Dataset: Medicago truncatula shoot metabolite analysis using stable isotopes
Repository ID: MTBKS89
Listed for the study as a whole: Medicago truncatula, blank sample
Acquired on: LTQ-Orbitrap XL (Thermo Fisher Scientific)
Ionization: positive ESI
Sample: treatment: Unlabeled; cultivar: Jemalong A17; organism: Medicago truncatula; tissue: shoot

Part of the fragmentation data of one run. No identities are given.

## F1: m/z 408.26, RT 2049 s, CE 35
345.26:100 390.31:84 344.38:52 363.25:33 123.02:30 156.85:21 278.14:18 215.15:16 295.22:13 362.27:13 137.00:13 181.27:10 334.17:9 322.94:8 141.17:7 326.52:7 327.26:7 343.05:7

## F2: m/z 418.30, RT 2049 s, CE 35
357.24:100 356.45:29 339.40:22 338.46:11 375.31:5 355.43:4 374.48:4 337.48:2 402.35:2

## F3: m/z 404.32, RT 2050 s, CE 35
341.28:100 359.20:29 340.66:13 342.41:10 358.34:7 357.36:5 323.29:4

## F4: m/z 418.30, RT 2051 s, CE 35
355.20:100 337.29:50 373.23:6

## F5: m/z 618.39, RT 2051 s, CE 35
537.34:100 289.37:97 519.43:79 271.30:62 555.28:49 501.38:42 554.64:27 574.18:25 307.28:25 572.37:22 288.76:14 287.34:13 379.33:12 599.87:10 483.19:10 492.34:10 273.29:9 203.29:9

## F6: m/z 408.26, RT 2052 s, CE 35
345.21:100 390.41:69 344.38:52 363.09:29 362.09:27 278.15:18 123.07:18 327.21:18 156.84:15 343.65:14 389.78:13 179.23:10 215.15:9 295.28:9 181.09:9 137.22:8 361.13:7 334.24:6

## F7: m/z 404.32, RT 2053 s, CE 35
341.26:100 359.18:30 342.39:8 358.14:8 323.21:4 357.10:3

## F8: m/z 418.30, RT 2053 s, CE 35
355.17:100 337.28:47 373.20:5

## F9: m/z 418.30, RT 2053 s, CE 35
357.16:100 339.33:17 338.41:5 375.22:4 374.58:2

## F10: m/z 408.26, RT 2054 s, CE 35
345.25:100 390.37:97 344.44:49 363.12:31 123.08:27 278.11:19 156.93:15 322.90:13 181.03:12 343.48:11 137.13:10 362.25:10 327.36:9 179.27:8 391.13:8 211.07:7 169.01:7 295.24:7

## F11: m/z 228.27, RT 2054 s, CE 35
228.33:100 186.73:26 210.13:26 211.04:15 71.00:10 193.27:6 85.08:6 182.33:4 200.25:4 164.99:4 207.61:3 160.20:3 184.32:3 199.53:3 185.14:2 213.26:2 212.20:2 81.02:2

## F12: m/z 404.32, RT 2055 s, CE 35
341.24:100 359.18:27 342.42:8 358.29:7 357.23:4 323.26:3 339.27:2

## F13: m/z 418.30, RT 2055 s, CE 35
355.19:100 337.26:46 373.14:6

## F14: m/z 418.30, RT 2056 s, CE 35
357.26:100 339.29:19 356.41:17 375.14:7 338.31:5 355.30:2

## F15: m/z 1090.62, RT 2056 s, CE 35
1014.57:100 988.50:33 1028.58:14 1010.58:6 944.30:4 996.28:4 1013.53:3 788.61:3 746.58:3 1073.62:3 1027.58:3 952.74:2 639.49:2 904.68:2 552.16:2

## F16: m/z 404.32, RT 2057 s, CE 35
341.23:100 359.21:22 358.51:14 342.32:10 323.27:3 357.28:3 339.29:2

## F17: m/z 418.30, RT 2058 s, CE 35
355.20:100 337.29:46 373.29:5

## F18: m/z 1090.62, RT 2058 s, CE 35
1014.69:100 1028.61:8 988.52:8 1030.69:5 926.55:4 952.44:3 987.49:3 928.46:2 992.48:2 395.57:2 1015.73:2

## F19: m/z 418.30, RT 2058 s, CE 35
357.38:100 356.45:28 339.41:19 338.37:9 375.24:8 355.40:3 374.06:2 402.36:2

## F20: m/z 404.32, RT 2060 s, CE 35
341.29:100 359.14:33 340.65:12 358.16:7 342.30:6 357.11:5 323.20:5 339.34:4

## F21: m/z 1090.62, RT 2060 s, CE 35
1014.59:100 988.70:14 1013.74:12 1028.28:10 988.05:4 944.30:3 1029.01:3

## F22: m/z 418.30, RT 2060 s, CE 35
355.17:100 337.22:50 373.21:5

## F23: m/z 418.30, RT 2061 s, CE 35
357.29:100 356.51:21 339.37:18 375.18:7 338.48:6

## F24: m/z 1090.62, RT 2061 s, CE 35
1015.74:100 1015.10:30 989.63:13 1029.52:13 471.62:7 953.68:6 800.83:5 696.67:5 1073.72:5 1027.35:4 1023.13:3 1074.49:3 1003.79:3 695.60:2 1082.13:2 688.43:2 879.14:2

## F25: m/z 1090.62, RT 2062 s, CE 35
1013.53:100 1045.06:86 1014.62:58 1044.39:25 899.05:19 987.59:16 1015.61:15 718.85:11 1027.59:9 1028.65:7 988.55:7 423.16:5 581.40:5 924.92:4 737.12:4 599.08:4 762.95:4 669.32:3

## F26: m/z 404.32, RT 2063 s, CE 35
341.22:100 359.18:19 358.48:4 323.32:4

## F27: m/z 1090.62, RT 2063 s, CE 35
1015.50:100 1029.68:24 989.53:23 1014.62:9 958.18:9 1027.02:6 657.75:6 870.16:5 1047.78:4 627.42:4 1045.38:4 882.35:4 997.81:3 379.03:3 865.66:2

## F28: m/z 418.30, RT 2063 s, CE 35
355.13:100 337.22:51 373.05:7

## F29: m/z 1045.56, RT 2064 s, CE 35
1007.75:100 960.73:90 991.22:79 1009.58:67 912.62:52 690.89:51 829.26:38 999.16:26 560.44:21

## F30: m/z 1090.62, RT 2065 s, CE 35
1045.14:100 1013.57:94 1014.53:56 899.09:20 987.57:20 1015.67:18 1044.36:17 1027.59:13 988.68:8 762.96:5 719.07:5 1028.59:5 581.05:5 423.39:4 737.05:4 616.80:3 599.02:3 781.31:3

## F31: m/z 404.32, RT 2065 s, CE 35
341.29:100 359.28:22 323.29:4

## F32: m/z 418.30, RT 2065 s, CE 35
355.21:100 337.31:51 373.21:5

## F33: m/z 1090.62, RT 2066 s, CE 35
1015.73:100 1014.56:22 989.89:20 945.16:16 801.02:12 999.32:11 938.70:11 581.13:10 708.24:8 1029.64:8 962.74:6 1006.30:5 472.14:4 908.66:3 960.07:3 988.47:3 1045.20:3 831.45:2

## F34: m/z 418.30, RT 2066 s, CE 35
357.34:100 356.43:25 339.33:18 338.40:8 375.27:5 374.34:2

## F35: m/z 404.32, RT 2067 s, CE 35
341.28:100 359.20:26 358.32:8 342.27:6 357.23:5 339.31:4 323.39:3

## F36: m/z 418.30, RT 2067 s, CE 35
355.17:100 337.25:46 373.14:6

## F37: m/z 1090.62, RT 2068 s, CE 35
1014.77:100 988.37:26 1014.08:24 1028.49:18 1044.33:10 970.32:7 641.27:7 943.52:5 781.42:5 1004.92:4 942.50:4 536.66:4 1007.53:4 945.39:3 686.59:3 989.90:3 952.34:3 868.68:3

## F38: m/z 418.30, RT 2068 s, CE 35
357.39:100 356.44:27 339.30:17 338.25:7 375.11:6 355.40:3

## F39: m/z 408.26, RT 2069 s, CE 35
390.45:100 345.32:87 344.28:82 363.21:61 123.04:30 389.58:28 215.00:26 278.23:23 343.21:23 327.32:21 362.33:19 295.10:17 323.07:17 137.23:17 181.08:15 326.38:12 329.08:10 309.31:8

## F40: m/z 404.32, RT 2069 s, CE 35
341.20:100 359.12:29 342.32:7 358.08:6 323.20:3 339.34:3 357.12:3

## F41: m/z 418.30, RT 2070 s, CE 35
355.18:100 337.29:47 373.17:5

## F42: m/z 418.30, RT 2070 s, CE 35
357.15:100 339.42:13 338.33:5 375.21:4

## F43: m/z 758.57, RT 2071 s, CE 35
600.52:100 601.55:28 599.74:19 673.55:9 712.91:8 677.60:4 711.95:3 645.76:3 496.50:3 713.96:3 489.21:3 740.92:2 739.91:2 640.34:2

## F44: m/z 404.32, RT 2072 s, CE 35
341.27:100 359.18:25 358.39:8 342.29:6 357.29:4 323.40:3 339.28:3

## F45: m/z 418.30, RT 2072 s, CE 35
355.17:100 337.31:50 373.17:6

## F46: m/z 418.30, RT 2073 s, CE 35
357.29:100 356.35:16 339.30:14 338.42:6 375.29:5 355.43:2

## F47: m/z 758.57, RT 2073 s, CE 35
600.62:100 599.99:57 601.52:42 673.32:9 502.62:6 740.37:5 712.70:4 711.94:4 694.66:3 713.37:3 645.62:3 646.73:2 496.47:2

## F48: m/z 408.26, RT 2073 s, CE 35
390.32:100 345.33:71 344.47:57 363.16:35 362.33:24 123.08:20 343.70:19 326.81:18 278.30:18 328.80:16 137.08:14 295.19:11 156.91:11 327.43:11 389.21:9 322.97:9 121.01:9 173.09:8

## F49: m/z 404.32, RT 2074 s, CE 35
341.21:100 359.16:26 358.32:8 342.37:6 357.28:4 323.30:4 339.31:3

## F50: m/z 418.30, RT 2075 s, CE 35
355.22:100 337.26:44 373.23:5

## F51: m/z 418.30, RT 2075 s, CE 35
357.29:100 356.53:21 339.34:17 338.35:5 375.28:5

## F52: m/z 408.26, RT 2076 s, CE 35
390.33:100 345.26:82 344.22:52 363.16:43 123.12:36 157.00:20 322.89:16 362.10:14 278.28:13 137.12:13 141.08:12 327.27:12 328.98:11 360.76:10 343.23:9 139.04:8 295.14:8 334.31:8

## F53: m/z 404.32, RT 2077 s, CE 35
341.20:100 359.16:29 342.34:8 358.17:6 323.20:3 357.24:3 339.23:2

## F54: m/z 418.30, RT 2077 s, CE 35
355.19:100 337.29:47 373.05:7

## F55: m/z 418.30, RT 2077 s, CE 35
357.17:100 339.44:12 338.48:6 375.20:5 355.37:2

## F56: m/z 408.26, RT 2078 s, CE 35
345.23:100 390.32:88 344.23:69 123.15:41 363.22:38 362.46:26 389.34:16 328.93:16 343.26:12 295.20:12 322.93:12 141.03:12 334.26:11 139.12:11 157.18:10 326.19:10 155.09:9 327.27:9

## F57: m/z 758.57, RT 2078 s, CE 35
600.52:100 601.63:24 599.34:13 713.12:5 712.10:5 694.97:5 496.44:4 714.51:3 615.47:2

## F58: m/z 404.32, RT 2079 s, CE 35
341.23:100 359.16:30 342.39:9 358.17:6 323.22:3 339.22:2 357.31:2

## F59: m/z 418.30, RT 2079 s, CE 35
355.22:100 337.29:50 373.18:6

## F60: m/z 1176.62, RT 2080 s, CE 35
1132.61:100 1131.97:9 1090.41:8 1056.30:3 1056.90:2

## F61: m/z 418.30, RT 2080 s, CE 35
357.34:100 356.36:21 339.28:17 338.32:7 375.15:4 355.40:3

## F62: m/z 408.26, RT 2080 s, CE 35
345.13:100 390.37:92 344.29:46 362.94:44 122.97:26 157.03:14 141.05:11 121.07:9 137.14:9 327.38:8 323.06:8 361.54:8 179.23:7 391.48:7 169.21:6 181.15:6 215.10:6 139.23:6

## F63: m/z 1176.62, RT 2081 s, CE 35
1131.09:100 1132.60:12 1130.31:12 899.05:5 849.15:4 1010.94:4 775.15:3 581.28:3 1133.65:3 599.16:2

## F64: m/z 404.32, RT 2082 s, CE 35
341.26:100 359.10:24 323.29:4

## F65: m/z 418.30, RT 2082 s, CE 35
355.20:100 337.28:50 373.21:5 372.49:2

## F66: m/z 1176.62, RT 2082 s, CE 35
1133.58:100 1131.40:10 1132.86:9 1091.60:7 616.38:3 1089.11:3 1101.43:2 1159.21:2 1057.35:2

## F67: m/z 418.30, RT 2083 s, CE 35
357.25:100 356.42:16 339.31:15 338.61:6 375.29:5 355.33:2 337.82:2 402.21:2

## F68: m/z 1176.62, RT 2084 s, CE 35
1131.18:100 1130.42:21 1132.60:11 899.19:6 849.03:4 1133.69:3 581.45:3 599.03:3 775.32:2 718.79:2 1010.64:2 831.14:2 655.31:2 968.87:2

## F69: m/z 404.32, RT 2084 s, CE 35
341.34:100 359.12:24 340.68:7 323.35:4 358.04:3

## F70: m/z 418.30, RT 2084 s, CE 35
355.15:100 337.35:52 373.15:6

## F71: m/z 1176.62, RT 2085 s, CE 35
1133.56:100 1132.64:7 1091.74:5 883.59:2 1057.65:2 1019.78:2

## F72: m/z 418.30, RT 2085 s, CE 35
357.26:100 339.32:16 356.40:14 338.54:5 375.26:5

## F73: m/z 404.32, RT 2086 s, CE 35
341.25:100 359.18:30 358.11:7 342.38:4 323.29:3 339.30:3 357.22:3

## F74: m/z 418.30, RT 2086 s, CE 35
355.19:100 337.33:51 373.17:6
